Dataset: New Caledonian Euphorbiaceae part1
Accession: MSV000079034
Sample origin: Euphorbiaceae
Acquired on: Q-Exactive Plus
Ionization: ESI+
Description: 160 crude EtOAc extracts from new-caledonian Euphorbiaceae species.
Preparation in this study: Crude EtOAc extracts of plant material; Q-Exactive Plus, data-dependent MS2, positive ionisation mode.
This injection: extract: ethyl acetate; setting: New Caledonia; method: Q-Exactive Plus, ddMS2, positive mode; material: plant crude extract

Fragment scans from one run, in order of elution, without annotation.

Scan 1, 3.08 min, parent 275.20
{mz:275.200 ab:100, mz:133.101 ab:75, mz:147.117 ab:64, mz:119.086 ab:59, mz:105.070 ab:56, mz:161.133 ab:35, mz:95.086 ab:30, mz:81.070 ab:28, mz:91.055 ab:25, mz:159.117 ab:23, mz:145.101 ab:23, mz:226.894 ab:22, mz:208.883 ab:20, mz:67.055 ab:18, mz:93.070 ab:17, mz:107.085 ab:16, mz:131.086 ab:16, mz:121.101 ab:16, mz:69.070 ab:8, mz:79.054 ab:8, mz:83.086 ab:7, mz:257.189 ab:6}

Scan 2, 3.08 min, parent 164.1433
{mz:164.143 ab:100, mz:113.964 ab:47, mz:72.938 ab:13, mz:131.974 ab:11, mz:55.935 ab:9, mz:90.948 ab:7, mz:107.086 ab:4, mz:131.049 ab:4, mz:105.934 ab:4, mz:84.960 ab:3, mz:140.972 ab:3, mz:119.085 ab:2, mz:135.945 ab:2, mz:120.102 ab:2, mz:95.049 ab:2, mz:81.070 ab:2, mz:123.080 ab:2, mz:105.070 ab:2, mz:147.080 ab:2, mz:121.101 ab:2, mz:100.024 ab:2, mz:95.085 ab:1}

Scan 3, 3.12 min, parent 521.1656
{mz:359.112 ab:100, mz:360.116 ab:17, mz:326.079 ab:4, mz:438.718 ab:3, mz:415.388 ab:3, mz:147.895 ab:3, mz:88.055 ab:3}

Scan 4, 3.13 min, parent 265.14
{mz:191.070 ab:100, mz:229.121 ab:15, mz:247.133 ab:13, mz:163.075 ab:9, mz:187.112 ab:9, mz:192.073 ab:8, mz:265.140 ab:5, mz:135.080 ab:4, mz:81.070 ab:4, mz:119.086 ab:3, mz:211.112 ab:3, mz:95.086 ab:3, mz:179.070 ab:3, mz:121.065 ab:3, mz:209.081 ab:2, mz:159.116 ab:2, mz:149.060 ab:2}

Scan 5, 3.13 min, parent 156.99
{mz:115.964 ab:100, mz:125.002 ab:85, mz:106.992 ab:65, mz:97.008 ab:29, mz:74.938 ab:27, mz:133.974 ab:20, mz:126.955 ab:13, mz:78.997 ab:12, mz:92.948 ab:9, mz:53.940 ab:8, mz:133.950 ab:7, mz:110.072 ab:6, mz:144.965 ab:5, mz:72.938 ab:5, mz:113.964 ab:5, mz:114.967 ab:4, mz:151.960 ab:3, mz:88.953 ab:2, mz:105.955 ab:2}

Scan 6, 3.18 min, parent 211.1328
{mz:147.117 ab:100, mz:81.070 ab:87, mz:119.086 ab:59, mz:105.070 ab:49, mz:123.117 ab:46, mz:157.101 ab:38, mz:121.101 ab:34, mz:91.055 ab:34, mz:175.112 ab:33, mz:67.055 ab:32, mz:97.065 ab:26, mz:107.086 ab:20, mz:95.086 ab:19, mz:69.071 ab:19, mz:133.101 ab:18, mz:79.055 ab:18, mz:109.065 ab:17, mz:93.070 ab:16, mz:165.128 ab:16, mz:129.070 ab:12, mz:83.086 ab:12, mz:55.018 ab:10}

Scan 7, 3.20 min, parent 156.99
{mz:115.964 ab:100, mz:125.003 ab:88, mz:106.992 ab:69, mz:74.938 ab:31, mz:97.008 ab:27, mz:133.974 ab:19, mz:78.997 ab:12, mz:126.955 ab:12, mz:92.948 ab:10, mz:53.940 ab:8, mz:133.950 ab:7, mz:110.071 ab:6, mz:113.964 ab:5, mz:144.966 ab:4, mz:72.938 ab:4, mz:114.965 ab:4, mz:116.972 ab:2, mz:73.938 ab:2, mz:105.955 ab:2, mz:88.953 ab:2}

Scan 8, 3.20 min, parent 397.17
{mz:98.097 ab:100, mz:99.100 ab:33, mz:312.120 ab:31, mz:313.114 ab:19, mz:182.154 ab:11, mz:311.116 ab:9, mz:183.157 ab:8, mz:114.092 ab:5, mz:96.081 ab:3, mz:85.065 ab:2}

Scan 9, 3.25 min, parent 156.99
{mz:115.964 ab:100, mz:125.002 ab:87, mz:106.992 ab:63, mz:74.938 ab:31, mz:97.008 ab:27, mz:133.974 ab:20, mz:78.997 ab:12, mz:92.948 ab:10, mz:126.955 ab:10, mz:53.940 ab:9, mz:133.950 ab:6, mz:110.072 ab:5, mz:72.938 ab:5, mz:113.964 ab:5, mz:114.966 ab:4, mz:144.966 ab:4, mz:88.953 ab:3, mz:142.078 ab:2, mz:73.938 ab:2, mz:151.960 ab:2}

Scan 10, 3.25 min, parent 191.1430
{mz:107.086 ab:100, mz:191.143 ab:99, mz:109.101 ab:94, mz:121.101 ab:79, mz:173.132 ab:67, mz:71.050 ab:49, mz:131.085 ab:48, mz:133.101 ab:43, mz:147.117 ab:38, mz:105.070 ab:35, mz:135.080 ab:28, mz:149.132 ab:28, mz:123.080 ab:23, mz:85.065 ab:22, mz:145.101 ab:20, mz:97.065 ab:17, mz:119.085 ab:17, mz:67.055 ab:14, mz:93.070 ab:14, mz:81.070 ab:12, mz:95.086 ab:11, mz:121.065 ab:10}

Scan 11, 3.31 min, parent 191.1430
{mz:135.080 ab:100, mz:191.143 ab:61, mz:173.132 ab:26, mz:107.086 ab:25, mz:121.101 ab:17, mz:133.101 ab:15, mz:109.101 ab:15, mz:147.117 ab:15, mz:131.085 ab:14, mz:95.086 ab:11, mz:95.049 ab:9, mz:149.095 ab:9, mz:135.116 ab:9, mz:105.963 ab:9, mz:149.132 ab:9, mz:145.101 ab:8, mz:93.070 ab:8, mz:71.050 ab:7, mz:105.070 ab:7, mz:97.065 ab:7, mz:61.011 ab:6, mz:150.951 ab:5}

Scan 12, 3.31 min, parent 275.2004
{mz:133.101 ab:100, mz:275.200 ab:86, mz:105.070 ab:80, mz:119.086 ab:68, mz:147.117 ab:64, mz:81.070 ab:46, mz:91.055 ab:44, mz:107.086 ab:42, mz:93.070 ab:36, mz:95.086 ab:34, mz:145.101 ab:32, mz:67.055 ab:31, mz:121.101 ab:29, mz:79.055 ab:26, mz:159.117 ab:23, mz:149.096 ab:22, mz:69.070 ab:22, mz:55.055 ab:22, mz:131.086 ab:20, mz:161.132 ab:17, mz:163.112 ab:16, mz:109.101 ab:14}

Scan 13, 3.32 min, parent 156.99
{mz:115.964 ab:100, mz:125.002 ab:89, mz:106.992 ab:65, mz:74.938 ab:29, mz:97.008 ab:27, mz:133.974 ab:21, mz:78.997 ab:14, mz:126.955 ab:13, mz:92.948 ab:11, mz:53.940 ab:7, mz:110.071 ab:6, mz:133.950 ab:5, mz:72.938 ab:5, mz:114.966 ab:4, mz:113.964 ab:4, mz:144.966 ab:4, mz:151.960 ab:3, mz:88.953 ab:2, mz:73.938 ab:2}

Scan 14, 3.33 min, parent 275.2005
{mz:133.101 ab:100, mz:275.200 ab:82, mz:105.070 ab:71, mz:119.086 ab:64, mz:147.117 ab:62, mz:91.055 ab:38, mz:107.086 ab:38, mz:81.070 ab:37, mz:93.070 ab:34, mz:145.101 ab:31, mz:95.086 ab:27, mz:67.055 ab:25, mz:131.085 ab:25, mz:79.055 ab:22, mz:121.101 ab:22, mz:159.117 ab:21, mz:69.070 ab:21, mz:109.101 ab:18, mz:55.055 ab:17, mz:161.132 ab:17, mz:149.096 ab:17, mz:83.086 ab:14}

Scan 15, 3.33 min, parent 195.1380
{mz:81.070 ab:100, mz:93.070 ab:77, mz:135.117 ab:64, mz:67.055 ab:56, mz:133.101 ab:46, mz:95.086 ab:44, mz:107.086 ab:38, mz:118.925 ab:36, mz:90.948 ab:28, mz:149.132 ab:27, mz:159.117 ab:27, mz:91.055 ab:27, mz:79.055 ab:26, mz:69.070 ab:23, mz:55.935 ab:23, mz:136.935 ab:21, mz:177.127 ab:21, mz:195.138 ab:21, mz:83.086 ab:18, mz:81.034 ab:18, mz:121.101 ab:18, mz:61.011 ab:17}

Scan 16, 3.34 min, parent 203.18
{mz:147.117 ab:100, mz:203.179 ab:71, mz:119.086 ab:29, mz:105.070 ab:26, mz:95.086 ab:23, mz:133.101 ab:18, mz:161.132 ab:16, mz:109.101 ab:15, mz:107.086 ab:13, mz:84.960 ab:13, mz:81.070 ab:10, mz:121.101 ab:9, mz:148.120 ab:7, mz:175.148 ab:6, mz:55.055 ab:5, mz:91.055 ab:5, mz:180.983 ab:4, mz:69.070 ab:3, mz:93.070 ab:3, mz:162.973 ab:2, mz:57.070 ab:2, mz:145.101 ab:2}

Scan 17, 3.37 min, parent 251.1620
{mz:251.162 ab:100, mz:81.070 ab:14, mz:107.086 ab:13, mz:95.086 ab:13, mz:204.928 ab:13, mz:121.102 ab:10, mz:69.070 ab:9, mz:95.050 ab:9, mz:93.070 ab:9, mz:71.050 ab:8, mz:109.102 ab:8, mz:73.047 ab:8, mz:123.082 ab:8, mz:187.149 ab:8, mz:124.839 ab:7, mz:233.153 ab:7, mz:191.179 ab:7, mz:119.049 ab:7, mz:83.049 ab:6}

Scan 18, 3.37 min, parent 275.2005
{mz:133.101 ab:100, mz:105.070 ab:82, mz:119.086 ab:82, mz:275.200 ab:78, mz:147.117 ab:61, mz:91.055 ab:49, mz:81.070 ab:46, mz:93.070 ab:38, mz:107.086 ab:37, mz:95.086 ab:37, mz:145.101 ab:34, mz:67.055 ab:33, mz:69.071 ab:25, mz:121.101 ab:23, mz:131.086 ab:23, mz:159.117 ab:22, mz:55.055 ab:20, mz:149.096 ab:20, mz:79.055 ab:19, mz:109.102 ab:18, mz:161.133 ab:16, mz:135.117 ab:16}

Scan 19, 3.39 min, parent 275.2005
{mz:275.200 ab:100, mz:133.101 ab:99, mz:105.070 ab:89, mz:147.117 ab:72, mz:119.086 ab:71, mz:91.055 ab:45, mz:81.070 ab:44, mz:93.070 ab:40, mz:107.086 ab:38, mz:145.101 ab:34, mz:95.086 ab:34, mz:67.055 ab:30, mz:121.101 ab:27, mz:69.070 ab:25, mz:55.055 ab:24, mz:159.117 ab:23, mz:79.055 ab:23, mz:131.085 ab:22, mz:109.101 ab:19, mz:161.132 ab:18, mz:149.096 ab:17, mz:83.086 ab:16}

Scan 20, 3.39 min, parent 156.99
{mz:115.964 ab:100, mz:125.003 ab:70, mz:106.992 ab:53, mz:74.938 ab:30, mz:97.008 ab:23, mz:133.974 ab:18, mz:92.948 ab:11, mz:78.997 ab:10, mz:126.955 ab:9, mz:53.940 ab:7, mz:113.964 ab:5, mz:72.938 ab:5, mz:110.071 ab:5, mz:133.950 ab:4, mz:114.966 ab:4, mz:144.966 ab:3, mz:73.938 ab:2}

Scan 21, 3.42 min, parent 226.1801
{mz:180.174 ab:100, mz:83.086 ab:72, mz:81.070 ab:59, mz:95.086 ab:52, mz:163.148 ab:50, mz:97.101 ab:47, mz:121.101 ab:44, mz:107.086 ab:37, mz:69.070 ab:34, mz:226.180 ab:30, mz:93.070 ab:26, mz:64.065 ab:26, mz:67.055 ab:22, mz:111.081 ab:22, mz:97.065 ab:21, mz:57.071 ab:19, mz:55.055 ab:19, mz:100.076 ab:16, mz:114.092 ab:16, mz:173.133 ab:14, mz:124.112 ab:14, mz:109.101 ab:14}

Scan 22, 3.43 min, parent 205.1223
{mz:145.101 ab:100, mz:147.080 ab:80, mz:163.112 ab:56, mz:119.086 ab:31, mz:121.101 ab:24, mz:205.121 ab:17, mz:105.070 ab:16, mz:159.117 ab:12, mz:187.112 ab:11, mz:81.070 ab:10, mz:109.065 ab:10, mz:182.914 ab:8, mz:113.964 ab:7, mz:146.105 ab:4, mz:93.070 ab:4, mz:133.101 ab:4, mz:95.086 ab:4, mz:107.086 ab:3, mz:71.050 ab:3, mz:131.085 ab:3, mz:129.070 ab:3, mz:117.070 ab:3}

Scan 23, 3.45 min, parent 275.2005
{mz:275.201 ab:100, mz:133.101 ab:92, mz:119.085 ab:90, mz:147.117 ab:89, mz:105.070 ab:77, mz:81.070 ab:59, mz:91.054 ab:48, mz:93.070 ab:45, mz:95.086 ab:41, mz:145.101 ab:40, mz:107.086 ab:38, mz:159.117 ab:36, mz:69.071 ab:31, mz:79.055 ab:30, mz:131.086 ab:24, mz:55.055 ab:23, mz:109.102 ab:21, mz:226.893 ab:21, mz:208.883 ab:20, mz:121.101 ab:13, mz:67.055 ab:13, mz:149.096 ab:13}

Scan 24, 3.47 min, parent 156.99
{mz:115.964 ab:100, mz:125.003 ab:69, mz:106.992 ab:52, mz:74.938 ab:30, mz:97.008 ab:20, mz:133.975 ab:19, mz:92.948 ab:10, mz:78.997 ab:10, mz:126.955 ab:10, mz:53.940 ab:6, mz:72.938 ab:5, mz:133.950 ab:5, mz:113.964 ab:5, mz:110.071 ab:5, mz:114.966 ab:4, mz:144.966 ab:3, mz:151.960 ab:2}

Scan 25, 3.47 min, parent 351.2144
{mz:351.215 ab:100, mz:64.947 ab:30, mz:114.092 ab:11, mz:165.795 ab:6, mz:205.757 ab:6, mz:209.800 ab:6}

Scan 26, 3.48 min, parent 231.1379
{mz:231.138 ab:100, mz:161.060 ab:61, mz:213.127 ab:48, mz:145.101 ab:36, mz:187.148 ab:31, mz:187.112 ab:24, mz:117.070 ab:18, mz:131.085 ab:16, mz:226.953 ab:15, mz:175.075 ab:12, mz:185.133 ab:12, mz:189.091 ab:11, mz:159.117 ab:8, mz:119.085 ab:8, mz:203.938 ab:8, mz:208.943 ab:8, mz:143.085 ab:4, mz:133.065 ab:4, mz:107.085 ab:4, mz:214.131 ab:4, mz:55.055 ab:4, mz:93.070 ab:4}

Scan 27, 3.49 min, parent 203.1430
{mz:203.143 ab:100, mz:175.148 ab:57, mz:133.101 ab:45, mz:119.086 ab:43, mz:147.117 ab:36, mz:105.070 ab:23, mz:84.960 ab:17, mz:95.086 ab:13, mz:69.071 ab:11, mz:107.086 ab:9, mz:81.070 ab:9, mz:188.119 ab:8, mz:93.070 ab:7, mz:109.101 ab:4, mz:160.124 ab:3, mz:147.080 ab:3, mz:176.152 ab:3, mz:161.096 ab:3, mz:185.133 ab:3, mz:161.132 ab:3, mz:91.054 ab:2, mz:175.111 ab:2}

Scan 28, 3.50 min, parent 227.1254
{mz:227.125 ab:100, mz:81.070 ab:8, mz:203.938 ab:6, mz:208.943 ab:5, mz:83.086 ab:5, mz:97.102 ab:5, mz:71.086 ab:4, mz:67.055 ab:4, mz:107.085 ab:4, mz:128.950 ab:4, mz:189.078 ab:4, mz:125.930 ab:3, mz:184.100 ab:3, mz:125.096 ab:3}

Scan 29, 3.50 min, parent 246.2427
{mz:246.242 ab:100, mz:88.076 ab:11, mz:106.086 ab:10, mz:228.232 ab:9, mz:57.070 ab:4, mz:102.092 ab:3, mz:70.066 ab:2, mz:212.897 ab:2, mz:121.101 ab:1, mz:230.909 ab:1, mz:105.058 ab:1, mz:131.084 ab:1, mz:67.054 ab:1, mz:149.941 ab:1}

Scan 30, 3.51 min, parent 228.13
{mz:228.129 ab:100, mz:67.055 ab:25, mz:109.102 ab:18, mz:83.086 ab:15, mz:204.932 ab:14, mz:95.086 ab:13}

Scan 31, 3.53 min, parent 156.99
{mz:115.964 ab:100, mz:125.003 ab:73, mz:106.992 ab:56, mz:74.938 ab:29, mz:97.008 ab:22, mz:133.975 ab:21, mz:126.956 ab:9, mz:78.997 ab:9, mz:92.948 ab:9, mz:53.940 ab:6, mz:72.938 ab:5, mz:110.071 ab:4, mz:133.950 ab:4, mz:113.964 ab:4, mz:114.966 ab:3, mz:144.966 ab:3}

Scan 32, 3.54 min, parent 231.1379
{mz:161.060 ab:100, mz:231.138 ab:95, mz:187.112 ab:52, mz:145.101 ab:51, mz:187.147 ab:44, mz:213.127 ab:39, mz:117.070 ab:36, mz:208.943 ab:30, mz:226.954 ab:27, mz:131.086 ab:23, mz:107.086 ab:22, mz:189.091 ab:21, mz:185.133 ab:19, mz:203.938 ab:17, mz:175.076 ab:17, mz:159.117 ab:16, mz:143.085 ab:9, mz:155.974 ab:8, mz:119.086 ab:7, mz:185.927 ab:6, mz:157.101 ab:6, mz:123.044 ab:6}

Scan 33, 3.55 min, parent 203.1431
{mz:203.143 ab:100, mz:175.148 ab:69, mz:133.101 ab:54, mz:147.117 ab:53, mz:119.086 ab:48, mz:84.960 ab:36, mz:105.070 ab:31, mz:81.070 ab:18, mz:95.086 ab:17, mz:161.132 ab:17, mz:69.070 ab:11, mz:109.101 ab:11, mz:121.101 ab:10, mz:107.086 ab:7, mz:180.984 ab:7, mz:102.970 ab:6, mz:147.080 ab:5, mz:143.086 ab:5, mz:93.070 ab:4, mz:61.011 ab:4, mz:162.973 ab:4, mz:185.133 ab:4}

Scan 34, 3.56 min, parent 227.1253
{mz:227.125 ab:100, mz:203.939 ab:17, mz:69.070 ab:14, mz:81.070 ab:12, mz:107.086 ab:11, mz:97.101 ab:11, mz:83.086 ab:10, mz:55.055 ab:9, mz:121.101 ab:8, mz:124.166 ab:8, mz:107.050 ab:8, mz:195.034 ab:8, mz:168.874 ab:8, mz:64.984 ab:7}

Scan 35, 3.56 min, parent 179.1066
{mz:133.101 ab:100, mz:161.096 ab:68, mz:179.106 ab:64, mz:107.086 ab:50, mz:93.070 ab:34, mz:161.132 ab:33, mz:161.059 ab:33, mz:105.070 ab:26, mz:174.985 ab:23, mz:134.956 ab:23, mz:155.974 ab:21, mz:81.070 ab:20, mz:121.065 ab:19, mz:150.951 ab:18, mz:119.086 ab:18, mz:135.117 ab:16, mz:133.065 ab:15, mz:95.086 ab:14, mz:91.055 ab:9, mz:121.101 ab:8, mz:61.011 ab:8, mz:157.010 ab:8}

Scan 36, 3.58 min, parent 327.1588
{mz:137.060 ab:100, mz:163.075 ab:89, mz:133.065 ab:49, mz:131.049 ab:23, mz:95.050 ab:18, mz:135.080 ab:16, mz:151.075 ab:12, mz:81.070 ab:11, mz:67.055 ab:10, mz:105.070 ab:10, mz:103.054 ab:10, mz:145.065 ab:9, mz:93.070 ab:8, mz:109.065 ab:7, mz:147.081 ab:7, mz:107.086 ab:6, mz:123.080 ab:4, mz:121.065 ab:4, mz:164.078 ab:4, mz:133.102 ab:4, mz:138.063 ab:3, mz:235.113 ab:3}

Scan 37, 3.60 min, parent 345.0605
{mz:313.034 ab:100, mz:330.036 ab:96, mz:345.060 ab:72, mz:285.039 ab:13, mz:314.039 ab:12, mz:315.013 ab:12, mz:329.029 ab:8, mz:331.039 ab:7, mz:301.034 ab:5, mz:138.068 ab:3, mz:312.026 ab:3, mz:286.011 ab:3, mz:286.045 ab:2}

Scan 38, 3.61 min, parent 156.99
{mz:115.964 ab:100, mz:125.002 ab:68, mz:106.992 ab:52, mz:74.938 ab:27, mz:97.008 ab:21, mz:133.974 ab:21, mz:92.948 ab:9, mz:78.997 ab:8, mz:126.955 ab:8, mz:53.940 ab:6, mz:72.938 ab:5, mz:113.964 ab:5, mz:133.950 ab:4, mz:110.071 ab:4, mz:114.967 ab:3, mz:144.966 ab:2, mz:73.938 ab:2, mz:151.960 ab:2}

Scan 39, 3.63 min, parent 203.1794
{mz:147.117 ab:100, mz:203.179 ab:93, mz:95.086 ab:28, mz:133.101 ab:26, mz:109.101 ab:22, mz:119.086 ab:22, mz:105.070 ab:19, mz:107.086 ab:15, mz:81.070 ab:15, mz:161.132 ab:14, mz:121.101 ab:12, mz:84.960 ab:11, mz:148.120 ab:8, mz:69.070 ab:8, mz:93.070 ab:7, mz:91.054 ab:7, mz:175.148 ab:5, mz:123.117 ab:5, mz:67.055 ab:3, mz:135.117 ab:2, mz:145.101 ab:2}

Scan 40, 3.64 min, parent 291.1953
{mz:291.195 ab:100, mz:119.086 ab:90, mz:81.070 ab:90, mz:147.080 ab:77, mz:145.101 ab:67, mz:273.185 ab:66, mz:97.102 ab:61, mz:123.080 ab:60, mz:79.055 ab:59, mz:93.070 ab:59, mz:107.086 ab:59, mz:67.055 ab:56, mz:95.086 ab:53, mz:131.085 ab:52, mz:135.080 ab:47, mz:55.055 ab:45, mz:125.096 ab:45, mz:95.049 ab:40, mz:105.070 ab:40, mz:149.096 ab:39, mz:109.065 ab:37, mz:121.101 ab:35}

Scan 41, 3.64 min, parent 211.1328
{mz:81.034 ab:100, mz:83.050 ab:43, mz:83.086 ab:40, mz:95.049 ab:33, mz:81.070 ab:33, mz:79.055 ab:26, mz:91.055 ab:25, mz:67.055 ab:22, mz:55.055 ab:22, mz:119.086 ab:21, mz:105.070 ab:21, mz:193.122 ab:21, mz:93.070 ab:21, mz:157.101 ab:19, mz:147.117 ab:16, mz:175.112 ab:15, mz:133.101 ab:15, mz:131.086 ab:13, mz:129.070 ab:13, mz:95.086 ab:13, mz:97.102 ab:12, mz:121.101 ab:12}

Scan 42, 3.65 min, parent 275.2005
{mz:133.101 ab:100, mz:275.200 ab:77, mz:105.070 ab:64, mz:119.085 ab:64, mz:147.117 ab:62, mz:81.070 ab:42, mz:91.054 ab:37, mz:67.055 ab:29, mz:93.070 ab:28, mz:145.101 ab:28, mz:95.086 ab:27, mz:107.086 ab:26, mz:159.117 ab:25, mz:161.132 ab:23, mz:79.055 ab:22, mz:131.086 ab:22, mz:121.101 ab:17, mz:149.096 ab:17, mz:109.101 ab:17, mz:69.071 ab:17, mz:55.055 ab:16, mz:83.086 ab:13}

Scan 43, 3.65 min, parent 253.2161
{mz:69.070 ab:100, mz:81.070 ab:90, mz:95.086 ab:81, mz:83.086 ab:75, mz:97.102 ab:61, mz:109.101 ab:58, mz:121.101 ab:56, mz:135.117 ab:50, mz:67.055 ab:46, mz:55.055 ab:40, mz:133.101 ab:35, mz:107.086 ab:34, mz:93.070 ab:30, mz:119.085 ab:27, mz:147.117 ab:27, mz:161.133 ab:24, mz:123.117 ab:22, mz:85.065 ab:20, mz:57.070 ab:19, mz:111.081 ab:18, mz:111.117 ab:17, mz:217.194 ab:17}

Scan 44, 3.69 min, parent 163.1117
{mz:107.086 ab:100, mz:135.117 ab:99, mz:163.112 ab:78, mz:145.101 ab:43, mz:121.101 ab:37, mz:93.070 ab:34, mz:113.964 ab:17, mz:84.960 ab:16, mz:69.034 ab:14, mz:119.086 ab:12, mz:105.070 ab:9, mz:136.120 ab:7, mz:135.081 ab:6, mz:79.055 ab:6, mz:121.065 ab:6, mz:91.055 ab:5, mz:131.974 ab:5, mz:72.938 ab:5, mz:117.070 ab:4, mz:130.078 ab:4, mz:108.089 ab:4, mz:83.050 ab:4}

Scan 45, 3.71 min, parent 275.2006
{mz:275.201 ab:100, mz:133.101 ab:93, mz:119.086 ab:87, mz:105.070 ab:76, mz:147.117 ab:61, mz:91.055 ab:52, mz:81.070 ab:47, mz:145.101 ab:37, mz:95.086 ab:32, mz:93.070 ab:32, mz:107.086 ab:31, mz:131.086 ab:31, mz:159.117 ab:26, mz:226.893 ab:25, mz:69.070 ab:23, mz:79.055 ab:23, mz:67.055 ab:22, mz:55.055 ab:19, mz:173.133 ab:18, mz:149.096 ab:16, mz:121.101 ab:16, mz:257.190 ab:15}

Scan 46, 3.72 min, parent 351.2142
{mz:351.214 ab:100, mz:319.189 ab:15, mz:81.070 ab:12, mz:114.091 ab:9, mz:133.101 ab:8, mz:119.086 ab:7, mz:291.891 ab:6, mz:66.008 ab:5}

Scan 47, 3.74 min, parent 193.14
{mz:119.049 ab:100, mz:120.053 ab:16, mz:193.142 ab:12, mz:100.076 ab:7, mz:72.045 ab:4}

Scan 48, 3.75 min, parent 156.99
{mz:115.964 ab:100, mz:125.003 ab:64, mz:106.992 ab:48, mz:74.938 ab:29, mz:133.975 ab:19, mz:97.008 ab:19, mz:92.948 ab:9, mz:78.997 ab:9, mz:126.956 ab:7, mz:53.940 ab:6, mz:110.072 ab:5, mz:133.950 ab:4, mz:72.938 ab:4, mz:113.964 ab:4, mz:114.966 ab:3, mz:144.966 ab:3, mz:142.077 ab:2}

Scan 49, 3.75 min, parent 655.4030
{mz:655.403 ab:100, mz:477.355 ab:65, mz:475.339 ab:49, mz:478.361 ab:5, mz:476.342 ab:5, mz:364.428 ab:3, mz:76.031 ab:3, mz:599.800 ab:3, mz:82.910 ab:2}

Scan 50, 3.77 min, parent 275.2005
{mz:275.200 ab:100, mz:133.101 ab:56, mz:147.117 ab:56, mz:105.070 ab:45, mz:119.086 ab:43, mz:91.055 ab:30, mz:95.086 ab:24, mz:145.101 ab:23, mz:81.070 ab:22, mz:93.070 ab:20, mz:67.055 ab:18, mz:159.117 ab:17, mz:107.086 ab:16, mz:55.055 ab:16, mz:131.086 ab:14, mz:69.070 ab:14, mz:226.894 ab:14, mz:257.189 ab:13, mz:173.133 ab:12, mz:79.055 ab:12, mz:149.096 ab:11, mz:208.883 ab:11}

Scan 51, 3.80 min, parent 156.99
{mz:115.964 ab:100, mz:125.003 ab:62, mz:106.992 ab:48, mz:74.938 ab:30, mz:97.008 ab:20, mz:133.975 ab:19, mz:92.948 ab:10, mz:78.998 ab:9, mz:126.955 ab:8, mz:53.940 ab:6, mz:72.938 ab:4, mz:113.964 ab:4, mz:133.950 ab:4, mz:110.071 ab:4, mz:114.966 ab:3, mz:144.966 ab:3, mz:73.938 ab:2}

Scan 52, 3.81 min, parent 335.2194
{mz:335.219 ab:100, mz:147.080 ab:9, mz:148.084 ab:6, mz:163.111 ab:2, mz:185.009 ab:1}

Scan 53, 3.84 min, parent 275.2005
{mz:133.101 ab:100, mz:275.200 ab:99, mz:105.070 ab:79, mz:147.117 ab:71, mz:119.086 ab:68, mz:91.054 ab:46, mz:81.070 ab:46, mz:107.086 ab:37, mz:95.086 ab:35, mz:93.070 ab:32, mz:145.101 ab:29, mz:159.117 ab:28, mz:55.055 ab:24, mz:67.055 ab:24, mz:137.060 ab:24, mz:131.086 ab:24, mz:135.080 ab:23, mz:69.070 ab:22, mz:79.055 ab:22, mz:161.132 ab:22, mz:121.101 ab:21, mz:83.086 ab:16}

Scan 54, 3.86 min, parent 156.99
{mz:115.964 ab:100, mz:125.003 ab:64, mz:106.992 ab:48, mz:74.938 ab:31, mz:133.975 ab:21, mz:97.008 ab:20, mz:92.948 ab:9, mz:78.997 ab:8, mz:126.955 ab:7, mz:53.940 ab:6, mz:110.071 ab:5, mz:113.964 ab:4, mz:133.950 ab:4, mz:72.938 ab:4, mz:114.966 ab:3, mz:64.066 ab:3, mz:144.966 ab:2, mz:116.973 ab:2}

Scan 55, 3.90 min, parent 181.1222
{mz:181.122 ab:100, mz:111.044 ab:59, mz:135.117 ab:46, mz:163.112 ab:37, mz:107.086 ab:30, mz:125.060 ab:25, mz:145.101 ab:18, mz:95.086 ab:16, mz:135.080 ab:15, mz:116.972 ab:14, mz:93.070 ab:14, mz:121.101 ab:12, mz:55.055 ab:12, mz:139.075 ab:9, mz:57.071 ab:9, mz:83.050 ab:8, mz:81.070 ab:8, mz:123.081 ab:5, mz:67.055 ab:5, mz:153.127 ab:5, mz:111.081 ab:4, mz:174.985 ab:4}

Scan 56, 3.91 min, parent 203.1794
{mz:203.179 ab:100, mz:147.117 ab:60, mz:119.086 ab:58, mz:95.086 ab:58, mz:109.101 ab:48, mz:133.101 ab:39, mz:107.086 ab:33, mz:105.070 ab:31, mz:81.070 ab:29, mz:161.132 ab:26, mz:175.148 ab:23, mz:121.101 ab:17, mz:93.070 ab:17, mz:69.070 ab:10, mz:84.960 ab:9, mz:123.117 ab:8, mz:67.055 ab:6, mz:91.054 ab:5, mz:148.120 ab:5, mz:135.117 ab:4, mz:83.086 ab:4, mz:145.101 ab:4}

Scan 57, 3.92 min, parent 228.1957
{mz:95.086 ab:100, mz:109.101 ab:57, mz:81.070 ab:45, mz:83.086 ab:42, mz:212.065 ab:34, mz:67.055 ab:32, mz:97.101 ab:26, mz:175.148 ab:24, mz:69.070 ab:21, mz:55.055 ab:19, mz:64.062 ab:15, mz:133.101 ab:12, mz:119.086 ab:12, mz:123.117 ab:12, mz:93.070 ab:8, mz:147.117 ab:7, mz:85.065 ab:7, mz:107.086 ab:7, mz:149.132 ab:6, mz:111.081 ab:5, mz:137.096 ab:5, mz:151.148 ab:5}

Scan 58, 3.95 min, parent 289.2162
{mz:243.211 ab:100, mz:135.117 ab:73, mz:95.086 ab:47, mz:121.101 ab:47, mz:109.101 ab:41, mz:107.086 ab:32, mz:133.101 ab:26, mz:147.117 ab:25, mz:289.216 ab:25, mz:187.148 ab:24, mz:149.132 ab:24, mz:123.117 ab:19, mz:173.133 ab:19, mz:159.117 ab:18, mz:81.070 ab:16, mz:93.070 ab:15, mz:161.132 ab:13, mz:201.164 ab:11, mz:219.138 ab:10, mz:119.086 ab:10, mz:193.122 ab:10, mz:105.070 ab:10}

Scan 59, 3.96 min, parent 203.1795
{mz:203.179 ab:100, mz:147.117 ab:84, mz:95.086 ab:45, mz:109.101 ab:34, mz:133.101 ab:33, mz:119.086 ab:33, mz:105.070 ab:30, mz:81.070 ab:29, mz:107.086 ab:23, mz:161.132 ab:20, mz:121.101 ab:20, mz:84.960 ab:18, mz:175.148 ab:12, mz:93.070 ab:12, mz:69.071 ab:11, mz:123.117 ab:8, mz:91.054 ab:7, mz:148.120 ab:6, mz:145.101 ab:5, mz:67.055 ab:3, mz:135.117 ab:3, mz:83.086 ab:3}

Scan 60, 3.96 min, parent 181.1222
{mz:181.122 ab:100, mz:135.117 ab:43, mz:163.112 ab:33, mz:107.086 ab:21, mz:116.972 ab:16, mz:121.101 ab:15, mz:125.060 ab:11, mz:95.086 ab:10, mz:145.101 ab:9, mz:81.070 ab:8, mz:93.070 ab:8, mz:111.044 ab:8, mz:174.985 ab:8, mz:139.075 ab:6, mz:83.050 ab:5, mz:135.080 ab:5, mz:57.071 ab:4, mz:139.988 ab:4, mz:123.080 ab:4, mz:55.055 ab:4, mz:111.968 ab:4, mz:84.960 ab:4}
